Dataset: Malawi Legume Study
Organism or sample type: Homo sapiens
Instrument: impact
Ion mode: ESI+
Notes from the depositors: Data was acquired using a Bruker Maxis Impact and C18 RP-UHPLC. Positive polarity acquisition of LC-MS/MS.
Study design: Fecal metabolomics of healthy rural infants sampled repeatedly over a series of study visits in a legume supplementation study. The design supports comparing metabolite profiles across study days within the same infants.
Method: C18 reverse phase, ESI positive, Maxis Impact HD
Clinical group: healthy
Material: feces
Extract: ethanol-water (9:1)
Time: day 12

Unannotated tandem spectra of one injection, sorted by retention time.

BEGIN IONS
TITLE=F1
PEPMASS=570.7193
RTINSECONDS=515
570.721 100
568.395 5
567.359 8
563.410 5
563.385 5
495.350 5
488.344 6
487.323 4
313.203 5
305.874 5
273.181 7
228.816 5
216.069 5
215.148 7
213.983 4
186.121 6
184.888 10
173.121 6
148.024 4
117.093 12
103.080 5
81.031 8
END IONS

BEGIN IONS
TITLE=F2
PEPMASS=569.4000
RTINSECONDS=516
567.352 74
566.549 52
539.687 80
486.861 58
438.298 92
435.207 54
377.081 62
361.836 56
348.068 52
342.199 98
337.101 92
295.897 64
273.177 50
271.119 58
252.874 64
247.832 80
217.040 62
215.143 50
205.121 52
194.107 58
135.102 84
81.032 100
END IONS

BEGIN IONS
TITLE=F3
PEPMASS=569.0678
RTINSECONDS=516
566.606 29
566.515 45
524.573 27
466.805 26
456.846 29
430.921 45
389.256 44
368.963 29
337.113 32
325.220 28
302.221 33
282.280 37
267.183 27
261.709 43
226.950 30
210.917 27
186.130 48
184.884 37
175.132 50
118.092 26
117.090 100
99.084 34
END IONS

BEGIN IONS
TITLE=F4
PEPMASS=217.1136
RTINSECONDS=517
202.120 59
189.074 65
159.090 68
149.073 47
135.067 62
98.018 100
82.945 62
80.946 74
END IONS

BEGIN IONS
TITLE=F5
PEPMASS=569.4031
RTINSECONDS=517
561.372 13
557.335 14
488.463 13
484.212 13
439.787 13
337.099 17
331.233 14
327.222 14
313.193 25
311.312 15
286.917 15
273.189 18
252.876 17
248.157 15
234.172 15
226.953 18
215.141 21
186.128 100
175.132 41
81.030 35
80.947 12
END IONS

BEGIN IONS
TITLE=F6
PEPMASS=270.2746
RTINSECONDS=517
270.278 100
265.079 8
263.966 9
253.178 6
247.968 7
232.962 7
231.132 10
230.141 18
229.114 8
215.942 7
181.087 5
167.102 8
149.097 9
134.992 13
131.059 10
130.102 5
124.087 5
123.096 6
END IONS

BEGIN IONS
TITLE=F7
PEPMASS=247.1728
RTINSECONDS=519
206.143 4
205.003 3
165.115 7
148.089 11
125.072 3
124.087 100
107.059 4
83.061 3
END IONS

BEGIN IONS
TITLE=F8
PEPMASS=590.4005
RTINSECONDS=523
590.400 71
588.897 6
588.556 42
588.395 16
587.549 100
453.303 6
352.906 7
343.167 12
320.865 5
310.307 6
302.180 6
256.154 6
252.876 10
244.161 6
235.963 7
233.171 10
211.120 6
197.136 9
184.893 6
175.136 9
86.099 6
81.035 6
END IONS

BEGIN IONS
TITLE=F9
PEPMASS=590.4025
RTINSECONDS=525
590.400 100
588.895 4
588.552 46
587.547 94
567.059 4
563.378 4
364.242 3
344.164 6
310.333 4
267.183 7
266.849 3
253.928 3
233.178 4
226.951 3
220.041 3
215.151 9
186.124 10
184.887 6
175.129 11
117.092 12
87.044 4
81.029 19
END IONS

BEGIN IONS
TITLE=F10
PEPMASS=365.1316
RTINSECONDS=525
365.136 100
363.218 3
362.971 2
345.173 3
341.763 3
333.197 3
284.034 3
277.870 2
247.128 2
226.941 5
224.044 2
213.990 2
195.103 2
195.030 2
184.888 10
168.029 2
158.966 2
148.085 3
139.075 2
123.041 3
90.977 9
80.951 3
END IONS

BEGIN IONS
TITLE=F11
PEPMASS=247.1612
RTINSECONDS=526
206.139 12
204.034 3
190.096 4
189.109 6
172.080 4
165.115 9
164.086 4
149.089 5
148.082 9
126.087 4
125.092 10
124.086 100
123.104 4
80.949 8
END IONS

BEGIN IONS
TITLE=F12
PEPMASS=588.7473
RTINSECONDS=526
585.493 40
575.826 42
571.592 34
546.570 34
503.312 42
494.844 39
448.293 39
343.172 41
302.204 49
291.216 42
267.184 81
233.175 91
215.145 85
186.125 86
175.136 48
158.966 45
132.968 36
117.090 54
81.031 100
END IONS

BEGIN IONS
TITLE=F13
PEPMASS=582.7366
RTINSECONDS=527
580.384 56
467.233 38
438.301 56
429.278 37
409.256 34
399.933 34
352.801 36
322.705 39
318.922 38
312.139 39
304.219 46
265.114 36
263.954 64
233.174 44
233.037 40
215.145 48
175.136 40
157.104 53
155.963 38
117.091 100
101.071 37
87.045 49
END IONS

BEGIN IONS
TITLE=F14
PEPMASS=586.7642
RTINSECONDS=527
583.886 26
537.246 19
505.336 19
381.250 19
371.236 20
305.837 19
291.226 29
273.188 38
248.165 23
247.839 49
245.166 29
244.171 42
233.180 20
226.949 31
216.920 19
215.148 35
213.110 18
186.126 39
176.128 20
175.130 23
117.091 100
81.031 46
END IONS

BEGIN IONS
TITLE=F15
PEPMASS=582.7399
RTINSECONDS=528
533.336 17
495.308 17
487.331 26
409.268 22
387.236 27
381.239 21
380.256 29
353.745 24
302.212 38
291.218 20
286.870 29
234.180 17
215.145 34
197.232 17
186.125 65
185.887 17
175.132 44
117.089 100
101.094 27
99.084 24
87.043 40
81.028 24
END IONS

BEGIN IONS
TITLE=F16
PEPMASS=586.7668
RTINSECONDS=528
583.898 47
368.949 26
351.232 23
331.204 23
313.198 38
292.966 25
273.189 26
250.871 23
247.835 60
229.149 30
226.949 40
216.921 23
186.125 100
185.889 36
175.135 73
117.093 43
81.031 88
END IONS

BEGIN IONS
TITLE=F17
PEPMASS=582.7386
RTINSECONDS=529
580.319 19
579.891 36
579.672 17
449.240 19
429.289 17
423.950 19
418.299 28
400.066 23
399.937 25
360.738 20
291.701 22
273.186 31
263.958 21
244.169 51
233.177 52
229.149 19
186.128 64
135.097 18
117.089 75
99.080 27
87.041 27
81.030 100
END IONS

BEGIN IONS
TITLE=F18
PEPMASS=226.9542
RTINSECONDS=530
207.056 9
186.116 7
184.981 6
180.982 11
159.971 7
158.961 28
148.088 6
144.047 9
141.082 5
133.940 5
115.956 4
90.976 100
END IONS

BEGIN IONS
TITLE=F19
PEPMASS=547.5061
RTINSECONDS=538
547.509 100
545.483 9
545.401 18
545.350 15
545.312 20
531.886 11
531.335 15
526.000 8
469.141 12
453.199 8
444.846 11
391.876 9
337.102 21
315.006 8
247.243 9
226.950 26
212.035 8
188.910 12
152.964 8
143.099 8
123.043 9
90.978 9
END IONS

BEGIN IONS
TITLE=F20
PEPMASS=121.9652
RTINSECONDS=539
122.096 100
122.067 17
121.966 93
121.941 12
121.088 13
121.069 22
END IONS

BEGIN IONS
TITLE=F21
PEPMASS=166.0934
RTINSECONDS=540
149.071 3
148.086 14
125.075 9
124.086 100
107.059 4
85.040 5
END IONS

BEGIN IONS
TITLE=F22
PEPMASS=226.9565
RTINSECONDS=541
181.976 5
158.965 35
145.957 4
143.959 5
119.972 5
91.978 7
90.976 100
END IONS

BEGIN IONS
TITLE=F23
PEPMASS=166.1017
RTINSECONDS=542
166.099 100
148.085 4
125.088 10
125.073 5
124.087 87
123.091 4
83.061 4
END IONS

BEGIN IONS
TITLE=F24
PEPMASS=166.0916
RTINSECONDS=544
150.068 5
149.080 6
148.084 5
125.078 8
124.086 100
107.059 4
END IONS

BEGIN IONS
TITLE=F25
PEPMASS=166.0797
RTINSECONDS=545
149.083 10
148.087 9
125.090 6
125.070 20
124.087 100
107.059 8
96.965 4
84.041 7
END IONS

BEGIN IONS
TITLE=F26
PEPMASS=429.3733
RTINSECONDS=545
429.378 65
427.667 7
427.305 100
427.240 13
427.160 6
370.194 6
294.935 9
247.977 7
229.190 6
227.949 6
226.953 62
226.908 8
215.142 6
191.111 6
168.039 13
165.088 12
162.066 6
158.968 15
158.935 6
149.095 10
90.976 51
80.951 6
END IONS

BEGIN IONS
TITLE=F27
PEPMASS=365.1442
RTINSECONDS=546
363.181 29
328.026 24
320.860 20
316.392 17
295.906 18
267.174 23
243.095 27
240.125 17
232.071 17
226.950 65
194.120 20
179.102 20
158.962 40
147.009 17
137.055 17
136.042 17
130.164 29
129.985 17
128.146 22
90.977 100
87.044 23
80.946 37
END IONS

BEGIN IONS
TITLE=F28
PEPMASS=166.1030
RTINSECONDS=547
126.091 4
125.077 18
124.087 100
123.091 4
109.006 5
107.061 8
84.044 4
END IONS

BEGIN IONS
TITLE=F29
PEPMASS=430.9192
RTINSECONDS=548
429.377 15
429.326 17
429.280 36
429.182 6
428.355 7
428.299 13
390.999 6
370.113 10
285.112 9
242.824 6
226.951 100
191.175 7
184.889 15
177.089 9
168.039 8
167.036 8
158.969 17
149.097 8
148.015 7
138.061 7
135.081 9
90.974 21
END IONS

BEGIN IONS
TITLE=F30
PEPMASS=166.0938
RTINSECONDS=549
148.090 8
148.022 4
125.085 15
124.087 100
123.090 3
107.061 6
84.045 4
83.057 4
END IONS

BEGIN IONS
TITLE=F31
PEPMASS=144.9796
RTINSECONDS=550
144.981 24
131.962 10
123.964 3
121.966 100
END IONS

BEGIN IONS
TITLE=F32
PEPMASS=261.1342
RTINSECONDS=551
258.929 71
239.857 87
206.085 65
201.118 100
176.116 68
160.067 77
126.023 100
END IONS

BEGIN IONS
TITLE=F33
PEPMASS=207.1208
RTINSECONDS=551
207.124 100
204.996 5
191.158 9
189.114 8
166.097 21
165.117 44
164.118 11
150.066 34
149.073 6
148.086 23
147.086 9
147.048 8
135.103 6
125.103 7
124.084 14
120.082 8
82.066 11
80.948 6
END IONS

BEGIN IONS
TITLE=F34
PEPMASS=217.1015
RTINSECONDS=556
217.105 100
190.116 4
188.118 3
172.965 4
148.981 4
148.935 3
137.085 7
136.089 3
134.074 3
90.974 17
82.945 5
80.945 5
END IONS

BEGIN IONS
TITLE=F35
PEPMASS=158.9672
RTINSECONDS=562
97.069 7
90.976 100
END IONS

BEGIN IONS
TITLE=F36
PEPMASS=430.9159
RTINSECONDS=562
429.320 29
429.279 31
428.354 8
428.314 14
371.145 7
363.017 7
311.287 8
302.729 7
264.968 7
226.952 100
190.014 6
184.896 7
184.882 6
175.099 9
168.970 12
165.890 9
158.962 18
134.994 6
104.010 6
97.069 8
90.976 25
79.054 6
END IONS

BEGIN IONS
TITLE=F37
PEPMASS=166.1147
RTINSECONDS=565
125.073 7
124.087 100
123.092 3
107.057 3
83.062 3
END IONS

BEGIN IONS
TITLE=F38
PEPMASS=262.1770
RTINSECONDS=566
235.895 71
222.131 100
221.138 71
221.099 68
220.148 94
208.090 100
203.131 61
202.087 68
194.051 77
176.078 55
173.107 71
173.028 81
162.085 65
158.958 74
156.135 87
148.005 52
126.027 61
124.089 71
121.074 77
END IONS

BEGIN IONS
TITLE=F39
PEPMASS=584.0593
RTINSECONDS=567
584.062 71
582.481 19
582.373 100
582.315 29
570.917 15
494.901 28
399.926 19
368.943 31
337.104 27
325.220 15
283.261 15
282.285 22
263.955 22
261.142 14
235.133 14
226.946 28
195.967 37
184.888 21
179.109 15
157.121 15
155.112 22
137.060 18
END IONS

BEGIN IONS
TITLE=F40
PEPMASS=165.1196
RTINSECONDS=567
148.087 13
138.105 4
125.082 5
124.087 100
123.091 6
121.095 4
107.059 4
83.061 8
END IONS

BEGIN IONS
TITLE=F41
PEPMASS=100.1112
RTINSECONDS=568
100.111 100
83.088 72
82.062 19
END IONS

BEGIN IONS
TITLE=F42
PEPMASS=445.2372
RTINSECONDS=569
445.242 100
443.335 54
443.228 15
443.144 4
404.975 5
389.172 10
374.111 5
371.187 4
331.951 4
315.095 6
300.241 4
284.893 6
249.012 4
237.152 4
234.016 3
229.072 4
226.959 5
191.104 3
179.037 4
170.033 4
158.962 3
104.998 5
END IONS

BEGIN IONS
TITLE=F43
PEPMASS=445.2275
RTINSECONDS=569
443.335 100
443.295 29
443.223 26
400.227 8
399.479 8
399.238 12
389.175 22
333.103 19
315.193 13
255.117 9
249.138 11
243.946 8
235.134 9
221.117 8
195.971 20
184.995 10
181.090 8
144.003 9
125.060 9
123.044 7
121.101 7
85.103 9
END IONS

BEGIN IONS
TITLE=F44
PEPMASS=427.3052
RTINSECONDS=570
427.305 100
425.298 21
425.209 19
359.043 7
277.139 7
241.973 7
237.141 10
236.136 6
235.128 7
226.950 13
219.097 7
209.079 6
201.003 7
190.905 11
179.110 7
168.116 6
158.965 8
154.196 9
151.069 7
125.024 7
90.975 21
90.914 11
END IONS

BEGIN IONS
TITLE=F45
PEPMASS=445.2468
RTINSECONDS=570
443.336 100
443.211 15
419.040 7
399.237 18
389.174 9
362.931 8
343.160 10
338.120 7
333.274 9
287.099 7
271.145 7
251.017 6
242.884 6
234.088 6
219.012 7
195.976 8
193.081 9
189.011 6
184.891 12
182.983 6
151.103 7
140.070 7
END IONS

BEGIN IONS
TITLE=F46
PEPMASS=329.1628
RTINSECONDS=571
329.158 100
327.243 7
287.932 5
284.147 6
277.207 5
275.160 5
259.077 5
258.125 6
215.983 8
207.121 9
197.076 6
191.013 5
184.975 6
165.109 5
162.999 5
158.966 7
149.058 12
140.971 5
125.066 5
124.091 4
90.976 31
85.099 6
END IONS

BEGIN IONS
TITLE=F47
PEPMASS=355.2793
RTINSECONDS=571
355.281 100
353.192 8
313.180 6
310.287 5
284.722 8
254.114 6
225.089 11
223.094 10
220.075 5
218.928 5
218.070 12
216.919 10
201.051 5
198.076 8
193.072 8
158.962 6
151.927 8
148.024 7
123.084 7
82.944 16
80.947 11
80.060 7
END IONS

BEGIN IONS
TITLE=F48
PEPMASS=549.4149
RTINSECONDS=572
549.412 100
547.471 19
547.259 27
509.664 26
485.237 18
417.379 18
383.313 23
345.226 18
337.092 19
320.064 18
299.105 18
298.350 50
294.935 18
287.184 19
277.148 30
246.095 25
233.025 28
226.950 21
192.079 19
158.961 19
135.005 33
87.981 22
END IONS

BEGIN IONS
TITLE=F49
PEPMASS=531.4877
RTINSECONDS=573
531.487 100
529.554 10
529.366 10
454.976 5
437.928 5
436.940 16
397.143 5
316.952 5
263.968 6
263.166 6
257.977 6
235.967 5
228.202 5
226.951 84
223.123 5
221.017 6
189.031 5
170.031 8
158.960 11
126.023 7
90.977 9
80.947 5
END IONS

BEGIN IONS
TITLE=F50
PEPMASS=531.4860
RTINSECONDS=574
531.487 100
529.370 4
528.240 2
507.335 2
474.787 2
436.941 3
303.942 2
296.705 2
258.970 2
226.951 20
216.929 3
213.963 2
212.993 3
208.989 2
183.080 2
181.118 2
174.795 2
158.965 3
148.010 3
123.039 2
106.950 2
90.978 8
END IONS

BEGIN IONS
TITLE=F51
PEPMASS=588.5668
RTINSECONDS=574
542.075 51
527.479 52
517.254 44
496.896 77
494.905 100
481.793 66
445.201 51
427.062 51
423.166 48
418.957 44
386.958 66
365.139 56
357.137 48
353.048 52
353.008 57
320.866 48
301.955 44
286.992 62
273.188 49
235.967 57
226.947 74
217.960 93
END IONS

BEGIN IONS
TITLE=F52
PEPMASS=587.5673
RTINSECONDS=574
585.296 63
585.139 42
585.062 42
584.067 46
554.383 35
546.334 40
538.855 40
523.112 45
494.909 100
457.807 40
381.187 34
377.800 48
376.314 34
346.968 35
319.049 35
307.098 35
296.266 40
282.697 46
265.268 43
232.890 36
195.968 36
155.105 34
END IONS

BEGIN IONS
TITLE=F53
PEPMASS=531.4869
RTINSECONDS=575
531.489 100
529.364 1
529.167 1
461.104 1
382.919 1
359.043 1
296.953 1
243.093 1
226.953 13
226.925 1
226.901 1
219.067 1
210.112 1
200.950 1
190.024 2
173.993 1
166.101 1
158.965 3
148.011 1
135.006 1
97.064 1
90.977 1
END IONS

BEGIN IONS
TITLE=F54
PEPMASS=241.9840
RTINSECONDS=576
224.110 28
213.979 50
203.118 29
195.973 59
167.083 33
148.009 25
107.967 75
90.979 100
88.972 25
85.096 36
END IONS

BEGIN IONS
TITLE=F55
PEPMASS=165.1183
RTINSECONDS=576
148.085 11
125.075 7
124.087 100
123.093 5
107.063 4
END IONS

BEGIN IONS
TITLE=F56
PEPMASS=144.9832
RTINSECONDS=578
144.980 33
131.962 14
123.964 7
121.966 100
END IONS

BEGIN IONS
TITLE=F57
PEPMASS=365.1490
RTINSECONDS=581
363.225 21
363.178 25
345.158 10
317.987 14
313.271 10
307.187 10
305.178 10
298.987 10
267.001 15
261.146 9
252.001 9
251.126 16
232.114 15
230.973 10
229.004 11
226.955 100
213.027 8
199.087 10
184.887 10
158.963 79
90.976 87
80.941 14
END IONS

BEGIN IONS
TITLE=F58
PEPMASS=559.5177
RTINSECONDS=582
559.522 100
557.530 16
557.385 12
556.378 16
537.384 9
515.979 9
515.328 30
511.059 10
457.265 15
347.331 12
323.890 10
307.261 12
291.011 9
281.247 12
231.124 9
226.951 23
221.075 12
205.045 10
169.047 11
135.077 9
133.088 10
118.973 11
END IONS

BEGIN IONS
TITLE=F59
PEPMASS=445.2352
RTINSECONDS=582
445.235 100
443.396 4
443.331 60
443.294 7
443.213 8
443.139 4
401.059 4
399.930 6
399.236 10
389.160 5
349.000 5
331.946 17
315.018 4
313.916 5
276.934 5
213.195 5
152.970 4
148.009 7
91.011 7
90.979 9
90.955 5
80.930 4
END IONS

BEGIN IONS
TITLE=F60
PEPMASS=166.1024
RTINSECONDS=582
125.086 10
124.086 100
107.061 3
84.043 4
END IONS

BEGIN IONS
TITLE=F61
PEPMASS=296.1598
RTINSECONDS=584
267.159 9
251.134 6
238.023 6
237.118 7
237.095 8
228.951 6
227.954 7
226.949 68
223.049 6
222.089 5
210.999 7
209.157 6
193.084 5
185.892 6
184.044 6
177.092 11
158.964 72
158.071 6
158.028 9
156.936 7
133.074 6
90.976 100
END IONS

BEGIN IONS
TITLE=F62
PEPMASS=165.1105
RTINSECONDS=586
165.113 54
148.086 30
147.049 3
137.149 5
125.945 3
125.893 3
125.078 10
124.087 100
123.088 4
119.974 4
93.066 4
84.046 8
83.061 11
END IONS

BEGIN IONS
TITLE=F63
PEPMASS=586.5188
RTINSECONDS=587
584.426 40
584.391 36
583.893 37
583.322 41
514.242 47
494.894 71
485.272 44
426.930 47
420.885 38
359.106 45
307.150 37
307.052 49
279.127 44
272.019 36
233.034 40
231.005 36
226.951 100
217.942 42
195.969 67
147.009 38
102.071 37
101.073 42
END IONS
